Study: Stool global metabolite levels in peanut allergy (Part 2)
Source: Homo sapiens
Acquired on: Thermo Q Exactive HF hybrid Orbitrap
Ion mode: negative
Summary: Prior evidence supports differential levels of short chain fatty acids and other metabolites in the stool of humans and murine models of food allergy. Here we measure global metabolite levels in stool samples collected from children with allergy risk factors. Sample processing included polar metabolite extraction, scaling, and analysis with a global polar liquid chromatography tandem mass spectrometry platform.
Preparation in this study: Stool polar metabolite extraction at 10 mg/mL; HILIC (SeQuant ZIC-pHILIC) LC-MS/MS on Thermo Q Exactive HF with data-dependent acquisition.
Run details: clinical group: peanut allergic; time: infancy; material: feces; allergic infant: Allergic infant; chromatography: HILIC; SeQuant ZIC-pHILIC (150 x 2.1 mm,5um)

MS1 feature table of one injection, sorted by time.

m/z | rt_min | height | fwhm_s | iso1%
145.0500 | 17.14 | 6.1e4 | 115 | -
162.9595 | 17.14 | 5.0e4 | 43 | -
89.0387 | 17.16 | 1.9e5 | 4 | -
101.0234 | 17.18 | 1.2e5 | 96 | -
96.9591 | 17.18 | 5.1e4 | 19 | -
89.0383 | 17.22 | 2.1e5 | 5 | -
89.0083 | 17.29 | 2.1e5 | 18 | -
102.0551 | 17.29 | 5.9e4 | 12 | -
101.0598 | 17.29 | 5.8e4 | 47 | -
89.0384 | 17.37 | 2.2e5 | 9 | -
320.0621 | 17.39 | 1.4e5 | 15 | 13
91.0388 | 17.39 | 7.8e4 | 21 | -
131.0818 | 17.39 | 6.6e4 | 8 | -
89.0082 | 17.41 | 2.2e5 | 7 | -
89.0388 | 17.41 | 1.4e5 | 17 | -
147.0292 | 17.41 | 1.1e5 | 30 | -
89.0391 | 17.41 | 1.1e5 | 6 | -
140.9649 | 17.41 | 8.5e4 | 60 | -
102.0551 | 17.41 | 6.0e4 | 21 | -
115.0756 | 17.46 | 9.6e4 | 34 | -
131.0707 | 17.46 | 8.2e4 | 45 | -
92.0205 | 17.46 | 6.6e4 | 149 | -
95.9791 | 17.50 | 6.7e4 | 153 | -
145.0501 | 17.50 | 5.4e4 | 14 | -
615.2617 | 17.52 | 5.9e4 | 22 | -
96.9591 | 17.52 | 5.6e4 | 29 | -
89.0082 | 17.54 | 2.0e5 | 13 | -
131.0818 | 17.54 | 1.8e5 | 14 | 3
171.1385 | 17.54 | 5.7e4 | 48 | -
122.9667 | 17.57 | 9.5e4 | 27 | -
89.0086 | 17.59 | 1.4e5 | 4 | -
89.0386 | 17.61 | 2.1e5 | 11 | -
121.0287 | 17.65 | 1.6e5 | 93 | -
115.0756 | 17.65 | 1.1e5 | 13 | -
172.9574 | 17.65 | 7.1e4 | 40 | -
89.0082 | 17.69 | 2.0e5 | 9 | 4
166.0538 | 17.69 | 6.7e4 | 65 | -
89.0382 | 17.71 | 1.5e5 | 6 | -
89.0385 | 17.76 | 2.0e5 | 14 | -
91.0389 | 17.76 | 6.8e4 | 23 | -
